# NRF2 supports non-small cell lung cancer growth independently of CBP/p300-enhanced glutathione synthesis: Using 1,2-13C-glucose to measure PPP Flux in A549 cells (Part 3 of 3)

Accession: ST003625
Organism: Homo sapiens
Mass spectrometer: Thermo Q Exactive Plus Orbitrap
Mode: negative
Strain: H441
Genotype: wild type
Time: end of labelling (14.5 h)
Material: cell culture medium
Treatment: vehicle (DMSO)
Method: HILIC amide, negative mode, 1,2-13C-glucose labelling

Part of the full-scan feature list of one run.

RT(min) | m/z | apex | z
2.52 | 125.042 | 1.6e5 | -
2.52 | 187.060 | 2.4e5 | -
2.52 | 125.899 | 1.1e5 | -
2.53 | 249.100 | 3.4e5 | -
2.53 | 102.026 | 8.2e4 | -
2.54 | 116.971 | 1.3e5 | -
2.55 | 98.023 | 6.2e5 | -
2.55 | 106.040 | 1.4e5 | -
2.55 | 369.097 | 1.2e5 | -
2.55 | 217.011 | 1.5e5 | -
2.55 | 328.070 | 1.4e5 | -
2.57 | 248.846 | 3.4e5 | -
2.57 | 248.994 | 1.1e5 | -
2.59 | 116.933 | 2.3e5 | -
2.59 | 157.036 | 8.7e5 | 1
2.59 | 101.023 | 7.6e5 | -
2.59 | 220.032 | 1.2e5 | -
2.60 | 249.096 | 2.2e5 | -
2.60 | 242.043 | 2.2e5 | -
2.60 | 327.086 | 1.3e5 | -
2.60 | 217.020 | 1.2e5 | -
2.60 | 173.081 | 8.9e4 | -
2.60 | 178.026 | 8.2e4 | -
2.61 | 357.061 | 2.8e5 | 1
2.62 | 215.023 | 3.3e5 | 1
2.62 | 99.924 | 1.4e5 | -
2.62 | 181.071 | 1.6e5 | -
2.62 | 170.832 | 9.1e4 | -
2.62 | 121.049 | 9.1e4 | -
2.63 | 116.971 | 1.4e5 | -
2.63 | 116.933 | 2.1e5 | -
2.65 | 116.933 | 1.9e5 | -
2.65 | 300.181 | 3.3e5 | 1
2.65 | 249.100 | 3.1e5 | -
2.65 | 298.060 | 1.0e5 | -
2.66 | 288.909 | 2.0e5 | -
2.66 | 137.985 | 1.1e5 | -
2.67 | 136.059 | 5.1e5 | -
2.67 | 136.025 | 8.6e4 | -
2.67 | 116.971 | 1.2e5 | -
2.68 | 131.070 | 1.2e5 | -
2.68 | 116.923 | 7.7e4 | -
2.68 | 248.846 | 3.0e5 | -
2.69 | 116.933 | 2.0e5 | -
2.69 | 61.019 | 1.5e5 | -
2.70 | 125.899 | 1.2e5 | -
2.70 | 219.007 | 8.6e4 | -
2.71 | 298.070 | 2.2e5 | -
2.71 | 300.067 | 1.1e5 | -
2.71 | 325.089 | 4.5e5 | 1
2.71 | 215.067 | 3.7e5 | 1
2.71 | 151.025 | 8.1e5 | 1
2.71 | 214.021 | 1.3e5 | -
2.71 | 60.014 | 9.0e4 | -
2.72 | 91.029 | 6.5e5 | -
2.72 | 103.039 | 2.4e5 | -
2.72 | 116.933 | 2.2e5 | -
2.72 | 125.899 | 1.0e5 | -
2.72 | 249.100 | 2.9e5 | -
2.74 | 189.040 | 1.8e5 | -
2.75 | 117.054 | 9.5e4 | -
2.75 | 286.912 | 3.9e5 | -
2.76 | 172.097 | 2.2e5 | -
2.77 | 145.086 | 8.0e4 | -
2.77 | 91.029 | 6.0e5 | -
2.77 | 310.902 | 1.7e5 | -
2.78 | 249.097 | 2.1e5 | -
2.78 | 248.846 | 2.8e5 | -
2.79 | 125.899 | 1.1e5 | -
2.79 | 142.974 | 1.3e5 | -
2.80 | 140.985 | 7.3e5 | -
2.80 | 135.970 | 7.0e5 | -
2.80 | 225.113 | 3.9e5 | 1
2.80 | 100.932 | 7.3e5 | -
2.81 | 188.971 | 2.9e5 | -
2.81 | 116.933 | 2.4e5 | -
2.81 | 144.922 | 2.2e5 | -
2.81 | 105.018 | 1.5e5 | -
2.81 | 165.021 | 1.4e5 | -
2.81 | 101.932 | 9.5e4 | -
2.81 | 60.019 | 2.0e5 | -
2.81 | 91.002 | 1.1e5 | -
2.81 | 116.971 | 1.1e5 | -
2.82 | 187.009 | 1.4e5 | -
2.82 | 192.883 | 1.3e5 | -
2.82 | 95.975 | 1.1e5 | -
2.82 | 60.014 | 8.8e4 | -
2.82 | 249.101 | 2.6e5 | -
2.82 | 62.003 | 2.0e5 | -
2.82 | 129.029 | 1.7e5 | -
2.82 | 60.031 | 1.5e5 | -
2.82 | 125.899 | 1.2e5 | -
2.83 | 116.933 | 2.2e5 | -
2.83 | 248.842 | 1.4e5 | -
2.83 | 61.971 | 1.1e5 | -
2.83 | 116.923 | 9.4e4 | -
2.83 | 135.066 | 6.4e5 | -
2.85 | 130.050 | 9.6e4 | -
2.85 | 309.033 | 1.7e5 | -
2.85 | 99.924 | 1.7e5 | -
2.86 | 91.049 | 6.3e5 | -
2.86 | 133.060 | 3.8e5 | -
2.86 | 132.056 | 3.7e5 | -
2.86 | 134.063 | 3.1e5 | -
2.86 | 116.933 | 2.2e5 | -
2.86 | 125.899 | 1.2e5 | -
2.86 | 217.070 | 9.9e4 | -
2.86 | 116.971 | 9.7e4 | -
2.86 | 220.045 | 7.7e4 | -
2.86 | 86.023 | 1.0e5 | -
2.86 | 88.039 | 9.8e4 | -
2.86 | 234.993 | 8.8e4 | -
2.86 | 116.924 | 8.1e4 | -
2.88 | 176.008 | 1.0e5 | -
2.89 | 249.103 | 1.8e5 | -
2.89 | 95.980 | 7.8e4 | -
2.90 | 95.951 | 4.3e5 | -
2.90 | 144.029 | 1.7e5 | -
2.90 | 189.048 | 8.7e4 | -
2.90 | 171.026 | 3.4e5 | -
2.90 | 115.075 | 2.7e5 | -
2.90 | 99.007 | 9.1e4 | -
2.91 | 187.041 | 9.9e4 | -
2.92 | 125.899 | 1.4e5 | -
2.92 | 126.018 | 9.3e4 | -
2.93 | 203.044 | 1.7e5 | -
2.93 | 245.974 | 8.0e4 | -
2.94 | 173.033 | 1.5e5 | -
2.94 | 116.886 | 1.1e5 | -
2.94 | 171.946 | 2.2e5 | -
2.94 | 174.001 | 1.5e5 | -
2.94 | 227.059 | 9.1e4 | -
2.95 | 201.037 | 1.9e5 | -
2.95 | 146.982 | 9.3e4 | -
2.95 | 173.953 | 1.3e5 | -
2.95 | 264.996 | 9.3e4 | -
2.95 | 318.029 | 8.7e4 | -
2.96 | 218.103 | 4.6e5 | -
2.96 | 140.985 | 4.0e5 | -
2.96 | 281.099 | 1.7e5 | -
2.96 | 215.128 | 1.2e5 | -
2.96 | 145.049 | 2.0e5 | -
2.96 | 129.018 | 8.8e4 | -
2.96 | 185.011 | 8.8e4 | -
2.97 | 134.046 | 4.8e5 | -
2.97 | 125.899 | 1.6e5 | -
2.97 | 116.923 | 1.1e5 | -
2.97 | 183.015 | 2.4e5 | -
2.97 | 60.031 | 1.6e5 | -
2.97 | 249.020 | 8.7e4 | -
2.98 | 289.102 | 5.1e5 | 1
2.98 | 116.933 | 2.4e5 | -
2.98 | 333.091 | 1.8e5 | -
2.99 | 247.013 | 1.6e5 | -
3.00 | 307.112 | 3.6e5 | 1
3.00 | 262.989 | 1.7e5 | -
3.00 | 392.907 | 7.7e4 | -
3.00 | 249.100 | 2.6e5 | -
3.01 | 125.899 | 1.4e5 | -
3.01 | 116.923 | 1.3e5 | -
3.01 | 99.924 | 2.0e5 | -
3.02 | 158.081 | 8.5e4 | -
3.03 | 93.034 | 8.4e4 | -
3.04 | 110.035 | 1.6e5 | -
3.05 | 159.058 | 3.9e5 | -
3.05 | 91.002 | 1.0e5 | -
3.05 | 202.996 | 7.8e4 | -
3.06 | 116.933 | 2.5e5 | -
3.06 | 151.060 | 9.0e4 | -
3.07 | 144.065 | 1.4e5 | -
3.07 | 125.899 | 1.4e5 | -
3.08 | 116.923 | 1.2e5 | -
3.08 | 62.003 | 2.0e5 | -
3.09 | 140.985 | 4.3e5 | -
3.09 | 169.876 | 3.9e5 | -
3.09 | 121.039 | 2.0e5 | -
3.09 | 116.970 | 8.8e4 | -
3.10 | 243.062 | 1.6e5 | -
3.10 | 341.084 | 8.4e4 | -
3.10 | 368.871 | 9.8e4 | -
3.11 | 128.009 | 1.0e5 | -
3.11 | 99.924 | 2.4e5 | -
3.11 | 248.847 | 2.4e5 | -
3.11 | 88.996 | 9.0e4 | -
3.12 | 121.040 | 3.1e5 | -
3.12 | 88.003 | 2.2e5 | -
3.12 | 190.883 | 1.6e5 | -
3.12 | 116.923 | 1.2e5 | -
3.12 | 102.018 | 1.1e5 | -
3.13 | 116.933 | 2.6e5 | -
3.13 | 274.880 | 1.5e5 | -
3.13 | 129.018 | 9.8e4 | -
3.13 | 201.113 | 1.6e5 | -
3.14 | 433.067 | 1.5e5 | -
3.14 | 216.030 | 1.1e5 | -
3.15 | 164.071 | 7.4e5 | 1
3.15 | 220.970 | 7.8e4 | -
3.15 | 134.893 | 6.1e5 | -
3.15 | 99.924 | 2.5e5 | -
3.15 | 249.098 | 2.3e5 | -
